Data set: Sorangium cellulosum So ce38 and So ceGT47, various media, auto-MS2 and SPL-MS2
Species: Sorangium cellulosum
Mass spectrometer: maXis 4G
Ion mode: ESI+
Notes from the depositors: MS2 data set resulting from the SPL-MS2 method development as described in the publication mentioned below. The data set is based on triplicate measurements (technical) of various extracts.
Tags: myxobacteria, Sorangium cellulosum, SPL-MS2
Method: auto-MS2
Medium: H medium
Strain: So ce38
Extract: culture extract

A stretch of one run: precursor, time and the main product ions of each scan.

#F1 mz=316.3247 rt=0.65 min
strong (>30%): 170.0822 199.1078 298.1764
medium (5-30%): 152.0717 181.0956 216.1710 239.1063 239.1397 240.1443 257.1484 299.1558

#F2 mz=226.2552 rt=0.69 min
strong (>30%): 209.1289
medium (5-30%): 154.0739 181.1332 210.1328
weak (<5%): 209.0845 211.1325

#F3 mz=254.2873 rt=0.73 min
strong (>30%): 194.1290 195.1131
medium (5-30%): 166.1341 167.1191 195.1337 196.1154 220.1074
weak (<5%): 212.1442 237.1343

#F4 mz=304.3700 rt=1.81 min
strong (>30%): 217.1339 245.1286
medium (5-30%): 200.1086 246.1323 262.1559 270.1919 279.1671 287.1507
weak (<5%): 175.0880 201.1065 218.1366 244.1423

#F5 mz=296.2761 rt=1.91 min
strong (>30%): 164.0940
medium (5-30%): 165.0984
weak (<5%): 292.5241

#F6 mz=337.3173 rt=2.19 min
strong (>30%): 205.0980
medium (5-30%): 163.0517 173.1292 177.0677 177.1040 183.1129 206.1014 228.1710 261.1566 302.8394 303.1766
weak (<5%): 185.1652 244.1298 262.1559 276.0273

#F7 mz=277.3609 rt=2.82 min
strong (>30%): 213.1234
medium (5-30%): 208.1450 209.1292 214.1256 225.1227 275.1589
weak (<5%): 226.1548

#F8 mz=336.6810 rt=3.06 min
strong (>30%): 205.0976
medium (5-30%): 163.0509 177.1028 206.0993 223.1089 294.1764
weak (<5%): 177.0672 279.1672 312.8455 327.1849

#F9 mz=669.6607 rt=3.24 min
strong (>30%): 358.1718
medium (5-30%): 168.9478 185.1650 213.1234 213.1595 214.1586 226.1190 261.1204 341.1456 359.1739 457.2389
weak (<5%): 227.1206 243.1088 244.0935 312.2279 455.9130

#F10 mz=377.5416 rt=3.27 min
strong (>30%): 243.0877
medium (5-30%): 244.0908 359.1350
weak (<5%): 198.0662 200.0825

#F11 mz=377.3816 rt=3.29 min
strong (>30%): 243.0881
medium (5-30%): 244.0907 359.1340
weak (<5%): 172.0861 198.0666 200.0830 328.7070

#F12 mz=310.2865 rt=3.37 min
strong (>30%): 205.0975
medium (5-30%): 163.0511 177.1031 206.1000
weak (<5%): 162.0807
